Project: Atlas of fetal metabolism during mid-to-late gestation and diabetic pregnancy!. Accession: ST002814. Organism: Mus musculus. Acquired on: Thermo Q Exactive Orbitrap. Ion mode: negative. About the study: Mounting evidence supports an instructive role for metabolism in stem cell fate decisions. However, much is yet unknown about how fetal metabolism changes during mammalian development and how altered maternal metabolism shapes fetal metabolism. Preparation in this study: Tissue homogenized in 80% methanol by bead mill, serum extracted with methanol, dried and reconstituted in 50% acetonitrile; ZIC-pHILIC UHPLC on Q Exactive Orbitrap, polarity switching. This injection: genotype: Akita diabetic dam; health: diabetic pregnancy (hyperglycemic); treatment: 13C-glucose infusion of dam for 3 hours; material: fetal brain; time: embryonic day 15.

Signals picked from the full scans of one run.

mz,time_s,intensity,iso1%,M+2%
346.0532,578,2.8e4,-,-
577.9433,578,2.7e4,-,-
583.9613,578,2.6e4,-,-
535.9437,578,2.5e4,-,-
524.9575,578,2.5e4,-,-
388.9629,578,1.8e4,-,-
260.8576,578,1.7e4,-,-
717.0710,578,1.7e4,-,-
113.0588,578,1.5e4,-,-
766.0130,582,1.4e5,25,-
282.0269,582,1.2e5,-,-
318.9981,582,6.6e4,-,-
787.9845,582,6.6e4,30,-
454.9729,582,6.2e4,-,-
378.9785,582,6.1e4,-,-
317.0967,582,6.1e4,-,-
254.9893,582,5.6e4,-,-
313.0326,582,4.8e4,-,-
360.0068,582,4.4e4,-,-
363.0170,582,4.2e4,-,-
94.9909,582,3.6e4,-,-
230.9947,582,3.4e4,-,-
480.9679,582,3.1e4,-,-
885.9614,582,3.1e4,-,-
646.9821,582,2.9e4,-,-
657.9711,582,2.8e4,-,-
393.4876,582,2.6e4,-,-
770.0237,582,2.6e4,-,-
252.9905,582,2.4e4,-,-
415.0728,582,2.3e4,-,-
200.0016,582,1.2e4,-,-
416.9630,585,9.7e4,-,-
549.9342,585,7.8e4,29,-
339.0337,585,6.8e4,-,-
742.0635,585,5.7e4,-,-
160.9600,585,5.1e4,-,-
373.0974,585,4.7e4,-,-
336.9975,585,4.4e4,-,-
349.0516,585,4.2e4,-,-
281.0021,585,3.6e4,-,-
445.0115,585,3.5e4,-,-
220.9811,585,2.7e4,-,-
470.1064,585,2.1e4,-,-
809.9684,585,1.8e4,-,-
309.5040,585,1.4e4,-,-
393.0048,588,6.6e4,-,-
647.9113,588,4.8e4,-,-
407.0503,588,4.5e4,-,-
263.0400,588,3.2e4,-,-
182.9791,588,2.7e4,-,-
262.9609,588,2.7e4,-,-
274.1390,591,6.1e4,-,-
118.9966,591,5.9e4,-,-
566.1191,591,4.3e4,-,-
479.0339,591,3.2e4,-,-
243.0610,591,2.5e4,-,-
569.1285,591,2.5e4,-,-
149.0071,591,2.4e4,-,-
302.1448,591,2.3e4,-,-
282.9603,591,2.2e4,-,-
341.1065,591,1.7e4,-,-
254.0322,591,1.5e4,-,-
238.9085,591,1.4e4,-,-
511.1013,594,2.0e5,-,-
461.0238,594,1.8e5,16,-
423.0393,594,1.2e5,-,-
443.0133,594,1.1e5,19,-
303.0219,594,7.4e4,-,-
303.0670,594,4.6e4,-,-
415.5177,594,4.3e4,-,-
832.0490,594,4.2e4,-,-
521.0164,594,4.0e4,-,-
129.0412,594,3.7e4,-,-
136.9600,594,3.6e4,-,-
810.0742,594,3.3e4,-,-
121.5175,594,3.1e4,-,-
108.0359,594,2.8e4,-,-
443.0947,594,2.6e4,-,-
182.9457,594,2.6e4,-,-
303.0470,594,2.6e4,-,-
244.0442,594,2.5e4,-,-
198.9158,594,1.5e4,-,-
495.1069,597,1.0e5,-,-
347.0447,597,5.1e4,-,-
513.1179,597,5.1e4,-,-
492.0826,597,4.9e4,-,-
96.9583,597,4.6e4,-,-
475.0833,597,4.6e4,-,-
288.0816,597,4.5e4,-,-
200.0543,597,3.8e4,-,-
187.9936,597,3.8e4,-,-
444.0990,597,3.4e4,-,-
130.5325,597,3.3e4,-,-
75.7704,597,2.6e4,-,-
514.1675,597,2.4e4,-,-
254.2471,597,1.5e4,-,-
230.9843,597,1.5e4,-,-
286.0111,597,1.4e4,-,-
166.9553,597,1.3e4,-,-
160.0231,597,1.2e4,-,-
168.9791,600,8.0e4,-,-
330.0205,600,6.9e4,-,-
338.0637,600,5.8e4,-,-
505.0729,600,3.4e4,-,-
184.9506,600,2.5e4,-,-
195.0060,600,2.5e4,-,-
155.0438,600,1.6e4,-,-
169.0850,600,1.2e4,-,-
211.9945,604,1.0e5,-,-
259.0116,604,4.9e4,-,-
140.0696,604,3.2e4,-,-
580.5371,604,2.2e4,-,-
331.0693,604,2.0e4,-,-
387.0422,604,1.6e4,-,-
125.0224,604,1.2e4,-,-
298.0224,607,1.1e5,-,-
271.0553,607,9.4e4,-,-
569.5476,607,8.7e4,62,-
200.9842,607,5.7e4,-,-
334.0240,607,4.7e4,-,-
623.1224,607,3.3e4,-,-
610.7379,607,2.7e4,138,-
272.0866,607,2.5e4,-,-
159.0643,607,2.2e4,-,-
853.2046,607,2.2e4,-,-
747.0663,607,2.1e4,-,-
876.6230,607,2.0e4,-,-
201.9458,607,1.7e4,-,-
78.7918,607,1.7e4,-,-
807.0915,607,1.6e4,-,-
185.1164,607,1.5e4,-,-
91.0293,607,1.4e4,-,-
329.0256,607,1.3e4,-,-
917.2143,610,1.4e5,80,-
333.0261,610,1.0e5,28,-
649.0925,610,7.5e4,41,-
966.2014,610,6.9e4,83,-
928.2055,610,6.8e4,79,-
318.0918,610,5.9e4,-,-
822.2270,610,5.3e4,36,-
380.0124,610,4.9e4,-,-
152.7863,610,4.8e4,-,-
639.0998,610,4.5e4,-,-
304.0590,610,4.1e4,-,-
203.0414,610,3.9e4,-,-
977.1929,610,3.8e4,93,-
640.0999,610,3.6e4,56,-
205.0331,610,3.6e4,-,-
630.1145,610,3.1e4,-,-
182.9731,610,2.7e4,-,-
184.0593,610,2.6e4,-,-
152.5326,610,2.3e4,-,-
223.0076,610,1.8e4,-,-
633.6176,610,1.4e4,-,-
250.1429,610,1.4e4,-,-
171.0751,610,1.4e4,-,-
307.0779,610,1.4e4,-,-
269.2103,610,1.3e4,-,-
148.0594,610,1.1e4,-,-
677.0867,610,9.9e3,-,-
588.0705,613,1.8e5,21,-
182.9874,613,8.3e4,-,-
254.9798,613,8.0e4,-,-
655.1054,613,7.2e4,25,-
371.5355,613,6.8e4,-,-
175.9965,613,6.8e4,-,-
267.0368,613,4.7e4,-,-
275.0864,613,4.5e4,-,-
293.5319,613,3.8e4,-,-
641.1036,613,3.3e4,-,-
248.0216,613,3.1e4,-,-
622.1233,613,2.9e4,88,-
320.0597,613,2.8e4,-,-
127.0129,613,1.5e4,-,-
644.1107,613,1.5e4,-,-
158.0801,613,1.4e4,-,-
690.0917,613,1.4e4,-,-
920.2007,613,1.0e4,-,-
610.1085,617,2.1e5,-,-
210.9702,617,1.4e5,-,-
731.0965,617,1.4e5,29,14
744.0782,617,8.3e4,-,-
356.3846,617,8.0e4,60,-
714.2391,617,7.0e4,-,-
554.1186,617,6.0e4,-,-
304.5508,617,4.7e4,-,-
209.9739,617,4.0e4,-,-
270.9370,617,3.3e4,-,-
753.0779,617,3.1e4,-,-
682.1064,617,2.7e4,-,-
546.0708,617,2.1e4,-,-
88.9771,617,1.9e4,-,-
465.9780,617,1.6e4,-,-
609.1246,617,1.4e4,-,-
122.0228,617,1.3e4,-,-
189.0385,617,1.3e4,-,-
201.1337,620,9.0e4,-,-
288.9477,620,7.6e4,-,-
365.0334,620,7.6e4,-,-
313.0019,620,7.4e4,-,-
186.9629,620,6.4e4,-,-
300.0372,620,5.6e4,-,-
262.9513,620,5.0e4,-,-
94.9911,620,4.8e4,-,-
304.0765,620,4.6e4,-,-
351.0543,620,3.5e4,-,-
116.9810,620,2.7e4,-,-
812.2109,620,2.6e4,-,-
287.9511,620,2.4e4,-,-
228.9192,620,2.2e4,-,-
671.1142,620,2.2e4,-,-
720.1029,620,2.2e4,-,-
312.0057,620,1.8e4,-,-
274.0551,620,1.3e4,-,-
247.0553,623,1.5e5,-,-
246.0600,623,1.3e5,-,-
401.0473,623,8.4e4,-,-
244.9505,623,5.4e4,-,-
359.0376,623,4.5e4,-,-
184.9659,623,4.2e4,-,-
229.0447,623,2.6e4,-,-
208.9356,623,2.4e4,-,-
228.0492,623,2.2e4,-,-
169.9833,623,2.2e4,-,-
390.9786,623,2.1e4,-,-
180.9792,623,1.7e4,-,-
386.0922,623,1.3e4,-,-
404.0408,623,1.3e4,-,-
344.0267,626,1.6e5,-,-
252.9128,626,1.4e5,-,-
282.9511,626,8.5e4,-,-
306.9956,626,6.3e4,-,-
348.9000,626,6.1e4,-,-
254.9018,626,5.2e4,-,-
97.9576,626,5.0e4,-,-
272.9124,626,4.8e4,-,-
395.0848,626,4.2e4,-,-
218.9031,626,4.1e4,-,-
182.9784,626,3.2e4,-,-
254.9109,626,2.1e4,-,-
339.0243,626,1.7e4,-,-
182.9488,626,1.4e4,-,-
216.9165,629,1.0e5,-,-
308.0457,629,9.0e4,-,-
196.9296,629,8.1e4,-,-
158.9324,629,7.8e4,-,-
195.9248,629,6.8e4,-,-
96.9547,629,4.8e4,-,-
232.8815,629,4.4e4,-,-
136.9380,629,4.3e4,-,-
238.8898,629,3.7e4,-,-
152.9155,629,3.5e4,-,-
96.9619,629,3.3e4,-,-
136.9506,629,2.4e4,-,-
406.0131,629,2.2e4,-,-
134.9139,629,2.2e4,-,-
298.0345,629,2.2e4,-,-
184.9339,629,2.2e4,-,-
314.8934,629,2.1e4,-,-
180.9408,629,2.0e4,-,-
218.9422,629,1.9e4,-,-
192.9079,629,1.6e4,-,-
330.0277,629,1.4e4,-,-
232.8909,629,1.3e4,-,-
260.8810,629,1.3e4,-,-
288.9851,633,1.9e5,18,9
275.0155,633,8.0e4,-,-
254.9892,633,4.9e4,-,-
336.0136,633,3.8e4,-,-
238.8989,633,3.5e4,-,-
272.9999,633,2.9e4,-,-
224.9041,633,2.2e4,-,-
539.9806,633,1.5e4,-,-
107.0483,633,9.4e3,-,-
182.9900,636,7.7e4,-,-
773.1922,636,4.8e4,34,-
602.9013,636,3.1e4,-,-
624.8846,636,2.3e4,-,-
586.0567,636,2.2e4,-,-
96.9830,636,1.4e4,-,-
463.9819,636,1.3e4,-,-
402.9919,640,1.3e5,13,-
191.0293,640,7.4e4,-,-
252.9579,640,4.3e4,-,-
191.0034,640,4.3e4,-,-
290.9654,640,3.4e4,-,-
493.9419,640,3.1e4,-,-
184.9507,640,2.5e4,-,-
173.0313,640,2.5e4,-,-
265.4655,640,2.4e4,-,-
220.5027,640,1.8e4,-,-
323.0260,640,1.7e4,-,-
542.8848,640,1.5e4,-,-
362.0483,640,1.4e4,-,-
236.1718,640,1.3e4,-,-
123.9001,640,1.3e4,-,-
273.4628,640,1.3e4,-,-
158.9227,640,1.2e4,-,-
264.1586,640,1.1e4,-,-
183.1006,640,9.9e3,-,-
392.9005,640,9.6e3,-,-
372.9679,643,1.4e5,24,11
85.0276,643,1.4e5,-,-
293.9952,643,1.0e5,-,-
182.9540,643,7.0e4,-,-
526.9063,643,6.2e4,27,-
310.9651,643,5.3e4,-,-
371.9717,643,4.0e4,-,-
246.9751,643,3.9e4,-,-
463.9966,643,3.1e4,-,-
301.5292,643,2.9e4,-,-
86.0309,643,2.8e4,-,-
520.9030,643,2.7e4,-,-
522.9372,643,2.5e4,-,-
247.0077,643,2.4e4,-,-
184.9508,643,2.4e4,-,-
88.0101,643,2.3e4,-,-
300.9481,643,2.1e4,-,-
213.0763,643,2.0e4,-,-
240.9750,643,1.8e4,-,-
114.9943,643,1.7e4,-,-
426.9945,643,1.6e4,-,-
580.9302,643,1.6e4,-,-
154.9965,643,1.3e4,-,-
168.9975,643,1.2e4,-,-
626.0471,643,1.1e4,-,-
366.0238,647,2.1e5,18,8
212.9996,647,1.8e5,23,17
191.0267,647,1.7e5,20,-
604.0654,647,1.6e5,32,14
87.0068,647,1.5e5,-,-
191.0437,647,1.4e5,-,-
252.9798,647,7.3e4,18,-
234.9817,647,6.8e4,-,-
310.9763,647,6.7e4,18,-
405.0256,647,5.1e4,30,-
191.0320,647,4.9e4,-,-
217.0137,647,4.8e4,-,-
190.9967,647,4.7e4,-,-
182.5076,647,3.7e4,-,-
126.9867,647,2.9e4,-,-
405.0129,647,2.7e4,-,-
388.0055,647,2.4e4,-,-
228.9735,647,2.2e4,-,-
268.9573,647,1.8e4,-,-
169.0100,647,1.7e4,-,-
250.9846,647,1.6e4,-,-
274.9743,647,1.5e4,-,-
526.9244,647,1.4e4,-,-
326.9411,647,1.2e4,-,-
228.2029,647,1.1e4,-,-
191.0250,650,1.2e5,16,-
262.0549,650,9.9e4,-,-
182.9706,650,6.6e4,-,-
191.9905,650,3.0e4,-,-
332.9461,650,2.8e4,-,-
332.9575,650,2.7e4,-,-
191.0582,650,1.6e4,-,-
424.0867,650,1.2e4,-,-
402.1044,650,1.2e4,-,-
250.9557,650,1.1e4,-,-
167.0518,650,9.7e3,-,-
163.0593,650,9.6e3,-,-
182.9875,653,7.3e4,-,-
404.1279,653,2.2e4,-,-
244.0444,653,1.8e4,-,-
318.9508,653,1.5e4,-,-
190.8066,653,1.2e4,-,-
354.9275,653,1.2e4,-,-
149.9999,653,9.8e3,-,-
175.0228,657,9.2e4,-,-
168.9889,657,6.1e4,18,-
191.0361,657,5.6e4,-,-
341.9961,657,5.3e4,32,-
191.0001,657,4.9e4,16,58
205.0330,657,4.9e4,-,-
345.0064,657,4.8e4,-,-
190.9920,657,4.4e4,-,-
184.9873,657,2.3e4,-,-
458.9452,657,1.9e4,-,-
436.9625,657,1.6e4,-,-
193.0521,657,1.4e4,-,-
96.9908,657,9.9e3,-,-
360.9681,660,8.4e4,18,-
503.9412,660,7.5e4,-,-
118.9496,660,7.3e4,-,-
249.1430,660,3.7e4,-,-
128.0697,660,2.9e4,-,-
264.9734,660,2.9e4,-,-
260.4732,660,2.5e4,-,-
180.9503,660,2.4e4,-,-
525.0151,660,2.3e4,-,-
183.0023,660,1.8e4,-,-
139.0129,660,1.7e4,-,-
503.9562,660,1.6e4,-,-
198.9155,660,1.4e4,-,-
300.4559,660,1.4e4,-,-
187.1432,660,1.3e4,-,-
182.9413,660,1.2e4,-,-
161.9917,660,1.1e4,-,-
